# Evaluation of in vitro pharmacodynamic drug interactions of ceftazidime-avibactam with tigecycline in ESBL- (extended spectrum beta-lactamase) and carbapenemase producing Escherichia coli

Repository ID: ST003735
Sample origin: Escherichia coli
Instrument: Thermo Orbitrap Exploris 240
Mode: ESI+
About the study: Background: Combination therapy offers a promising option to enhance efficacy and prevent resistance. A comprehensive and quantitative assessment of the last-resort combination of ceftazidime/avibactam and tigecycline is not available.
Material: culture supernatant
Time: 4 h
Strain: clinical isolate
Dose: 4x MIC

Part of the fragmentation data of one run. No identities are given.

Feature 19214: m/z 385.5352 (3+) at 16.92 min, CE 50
228.4099 100
228.4410 15
184.5629 10
457.2686 10
212.3681 10
307.2285 10
363.6512 9
239.2482 9
244.4768 9
172.8539 9

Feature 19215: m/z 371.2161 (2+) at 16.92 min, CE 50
228.4295 100
228.3976 44
84.0808 35
110.0714 23
129.1023 19
650.2518 12
288.1585 12
507.7301 12
112.4125 11
588.0402 11
388.5770 11
113.5732 11
81.9198 11
249.6603 10
283.4729 10
126.5892 9

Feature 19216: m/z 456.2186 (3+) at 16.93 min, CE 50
228.4247 100
143.1176 32

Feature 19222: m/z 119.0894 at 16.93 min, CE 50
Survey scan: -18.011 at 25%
73.0840 100
103.0541 44
52.3786 35
106.1445 30
111.5506 29

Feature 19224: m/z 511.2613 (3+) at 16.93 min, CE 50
228.4035 100
228.4330 58
272.0557 37
744.6885 35
263.0044 31
179.9126 30

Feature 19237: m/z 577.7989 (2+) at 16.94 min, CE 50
228.4043 100
228.4368 56
151.2830 15
263.7088 14
189.0797 14
200.8926 14
139.8557 13
294.4302 13

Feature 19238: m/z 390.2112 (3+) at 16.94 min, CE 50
228.4168 100
559.0976 19
155.5278 16
228.4621 15
167.1138 14

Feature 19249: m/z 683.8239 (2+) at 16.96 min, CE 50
228.4227 100
573.2903 31
517.7518 19
485.7434 19
717.3769 17
143.1182 15
590.1819 14

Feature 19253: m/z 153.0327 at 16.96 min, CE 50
63.1375 100
130.0176 91
150.5401 89
67.4016 75

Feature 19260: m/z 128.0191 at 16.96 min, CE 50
82.0653 100
100.0758 38
55.0543 30
41.9133 15

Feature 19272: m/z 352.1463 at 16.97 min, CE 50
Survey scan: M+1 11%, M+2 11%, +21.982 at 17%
86.0965 100
84.0808 68
260.0908 63
70.0649 54
254.1029 54
55.0817 53

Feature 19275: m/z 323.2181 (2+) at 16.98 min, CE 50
84.0805 100
228.4127 25
77.8596 13

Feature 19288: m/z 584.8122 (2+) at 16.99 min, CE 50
228.4111 100
584.8134 45
129.1020 26
622.5455 25
343.9928 21
125.3365 20
230.5174 20
250.3331 18
492.5694 18
167.2237 18
144.6294 18

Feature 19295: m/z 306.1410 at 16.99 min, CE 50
178.0587 100
152.0669 26
169.0951 22
280.1618 19
151.0854 12
180.0626 9
123.0402 8
188.8739 7
77.8943 7
235.1405 7
160.0951 6
182.0463 6
133.1261 6
263.1270 6

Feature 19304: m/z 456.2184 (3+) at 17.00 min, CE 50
228.4091 100
228.4394 17
143.1179 10
1091.2825 8
203.5485 8

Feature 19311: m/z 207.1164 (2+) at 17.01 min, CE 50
228.4059 100
110.0713 41
228.4384 37
70.0648 23
56.0494 16
399.6949 13
156.0770 13
99.5582 13
219.5419 13
86.4294 12
56.8397 12
247.0062 11
64.5185 11
165.6639 11

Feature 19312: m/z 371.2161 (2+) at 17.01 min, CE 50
228.4103 100
84.0803 81
110.0713 36
167.0927 24

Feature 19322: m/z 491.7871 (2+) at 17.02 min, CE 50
228.4315 100
228.3997 57
133.0623 31
863.4055 28
597.9167 28
742.7374 27
110.0705 26
256.4093 25

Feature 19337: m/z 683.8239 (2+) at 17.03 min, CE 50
228.4030 100
228.4323 95
517.7414 75
573.2879 68
485.7500 57
743.6678 51
174.9572 49
146.5238 49

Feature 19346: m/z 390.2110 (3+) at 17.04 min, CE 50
228.4152 100
127.2920 38
177.0354 38
1093.7660 37
141.7191 36
211.6994 33
153.9724 33

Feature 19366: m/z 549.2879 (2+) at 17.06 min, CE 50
228.4244 100
228.3753 24
881.6892 20
983.1262 20
158.2942 18
761.8512 18
293.3120 17
156.6536 17
187.8693 16

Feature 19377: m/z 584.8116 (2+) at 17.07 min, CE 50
228.4242 100
584.8152 24
524.7687 15
160.3140 13
149.8049 12

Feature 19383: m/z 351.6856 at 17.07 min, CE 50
70.0651 100
86.0963 69
287.1212 62
204.0004 56
179.1769 55

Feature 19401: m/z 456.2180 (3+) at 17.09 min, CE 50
228.4167 100
179.0629 27
284.9565 27
160.6093 27
606.9404 26

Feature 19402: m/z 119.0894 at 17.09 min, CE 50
73.0841 100
57.0049 51
51.0425 50
56.0579 47

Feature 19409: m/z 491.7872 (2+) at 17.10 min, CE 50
228.4080 100
110.0713 67
369.2212 60
355.2203 55
411.7650 33

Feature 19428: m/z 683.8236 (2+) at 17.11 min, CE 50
228.4224 100
517.7443 82
485.7426 63
143.1198 30
218.2661 27

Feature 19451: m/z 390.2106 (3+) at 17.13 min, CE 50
228.4312 100
228.4021 87
264.8607 43
862.7015 43
269.3952 37
353.4259 37

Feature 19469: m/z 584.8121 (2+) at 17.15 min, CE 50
228.4086 100
584.8139 44
304.5111 31
930.5345 30
528.6037 29
141.0443 29
147.7269 27

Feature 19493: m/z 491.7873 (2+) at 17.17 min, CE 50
228.4170 100
110.0710 44
369.2199 18
355.2214 15
176.1177 12
223.1561 10
411.7695 10
143.1057 10
204.3854 10
102.5443 9
138.6877 8
166.1306 8

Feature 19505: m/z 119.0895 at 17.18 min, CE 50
73.0840 100
103.0544 76
91.0543 71

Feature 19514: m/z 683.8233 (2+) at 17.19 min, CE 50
228.4014 100
228.4339 97
1219.7645 36
636.6630 33
158.1682 30
361.5935 30

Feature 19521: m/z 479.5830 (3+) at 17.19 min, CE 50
228.4016 100
228.4338 100
161.8508 17
206.6480 16

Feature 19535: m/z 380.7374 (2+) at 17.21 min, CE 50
228.4071 100
84.0807 62
604.8976 18
310.4795 17
157.1091 16
88.2317 16
395.0188 15

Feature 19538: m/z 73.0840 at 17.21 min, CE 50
73.0840 100
56.0575 81

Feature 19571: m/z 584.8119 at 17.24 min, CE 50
70.0651 100
323.9079 27
382.1858 26
86.0057 25

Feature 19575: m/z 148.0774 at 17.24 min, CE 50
84.0444 100
85.0842 39
43.8102 27
61.7128 27
69.8194 26
61.0428 24
89.2909 22

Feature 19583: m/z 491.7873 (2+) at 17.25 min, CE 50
228.4128 100
110.0715 62
369.2193 35
737.4350 34
355.2192 33
712.8813 30
176.1194 29
197.1304 28
233.8952 25
112.3552 24

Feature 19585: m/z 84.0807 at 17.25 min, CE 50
84.0807 100
56.0494 23

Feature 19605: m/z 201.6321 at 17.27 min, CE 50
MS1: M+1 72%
70.0650 100
60.0556 31
51.0482 17
147.8243 15

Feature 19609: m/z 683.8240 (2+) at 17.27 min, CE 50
228.4281 100
228.3759 42
228.5069 34
965.0721 28
185.3753 25
145.0988 24
274.8858 23

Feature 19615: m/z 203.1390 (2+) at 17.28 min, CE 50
228.4181 100
86.0964 41
84.0810 34
50.5291 16
209.4544 16
57.8177 15
93.7365 14
117.8437 14
73.2303 14

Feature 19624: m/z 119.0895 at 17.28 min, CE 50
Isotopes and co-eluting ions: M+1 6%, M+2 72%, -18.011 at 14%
73.0842 100
99.3892 36
62.3131 33
57.8651 33
82.1313 32
75.1314 30
57.0631 28

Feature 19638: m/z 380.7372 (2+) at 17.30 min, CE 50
84.0807 100
228.4314 70
228.4024 63
240.9964 31
129.1026 31
173.7408 31
113.0727 31
241.1293 30
535.7673 27
158.1280 27
358.3095 27
112.0870 25

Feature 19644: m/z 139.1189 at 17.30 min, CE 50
92.1102 100
139.1228 89
87.0558 56
70.0016 51
45.9288 51

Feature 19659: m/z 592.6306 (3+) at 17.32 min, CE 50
228.4051 100
228.4371 51
1237.8512 12
208.5305 12
603.4123 12
961.6973 12
175.0733 12
181.8539 11
327.6857 11
585.7181 11

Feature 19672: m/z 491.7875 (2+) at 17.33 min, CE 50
228.4177 100
110.0714 16
169.6275 14
360.2211 14
772.1022 14
300.6544 13
201.1341 12

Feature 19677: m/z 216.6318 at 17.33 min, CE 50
70.0650 100
72.0805 82
84.0807 55
71.0684 36

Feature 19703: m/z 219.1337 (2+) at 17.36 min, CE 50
228.4016 100
228.4336 96
74.0599 76
86.0963 52
60.0444 46
72.0809 34
84.0810 31
109.1481 19
171.5932 18
347.4248 17
95.5006 17
157.4209 17
159.6035 16
62.7467 16
62.4424 15

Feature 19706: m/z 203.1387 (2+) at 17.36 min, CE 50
228.4178 100
84.0806 88
86.0965 56
314.0616 17
55.7544 16
52.6908 15
187.4596 15
129.1020 14
57.5385 13
69.0691 13

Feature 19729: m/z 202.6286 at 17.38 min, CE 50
84.0807 100
86.0966 21
70.0650 21
48.4781 17
195.3710 17
52.7733 17
62.5969 17
88.5791 15

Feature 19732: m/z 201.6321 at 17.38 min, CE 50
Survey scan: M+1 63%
70.0652 100
173.1252 49
51.9666 47
82.4522 44

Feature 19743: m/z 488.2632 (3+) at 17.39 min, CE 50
228.4079 100
228.4383 40
370.7471 18
191.7389 15
190.0928 15

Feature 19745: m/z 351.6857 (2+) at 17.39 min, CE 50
228.4093 100
86.0602 98
698.8898 81
654.6771 74
212.8380 71

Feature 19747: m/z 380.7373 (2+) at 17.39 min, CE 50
84.0807 100
228.4298 38
228.4062 37
595.5403 32
145.3412 28
160.9876 25
82.5842 23
566.9689 22

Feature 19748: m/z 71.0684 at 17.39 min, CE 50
71.0683 100

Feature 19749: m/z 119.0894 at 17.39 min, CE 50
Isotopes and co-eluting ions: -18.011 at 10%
73.0841 100
40.1365 38
89.0321 36
71.6558 36

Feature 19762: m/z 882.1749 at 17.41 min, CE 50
228.4173 100
222.9436 14
345.7191 13
95.4448 13

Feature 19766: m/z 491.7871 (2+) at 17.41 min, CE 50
228.4257 100
228.3951 17
327.1727 9

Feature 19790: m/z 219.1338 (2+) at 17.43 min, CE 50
228.4180 100
84.0806 93
74.0600 72
60.0444 55
86.0964 50
72.0809 18
121.7386 17
56.0495 15
248.4075 14
70.9895 14
236.9694 13
167.8293 13
369.0610 13
62.7259 12
110.9704 12
120.0809 12
195.1519 12
66.3401 11

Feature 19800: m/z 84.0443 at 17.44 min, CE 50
56.0494 100
84.0444 65

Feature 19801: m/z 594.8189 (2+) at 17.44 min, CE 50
228.4331 100
228.4022 68
323.8644 38
611.5331 31
734.9920 29
283.0106 29

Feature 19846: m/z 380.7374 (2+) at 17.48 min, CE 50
228.4040 100
84.0809 72
228.4360 63
137.1770 17
164.8577 16
233.5166 16
108.5521 15
103.1223 15
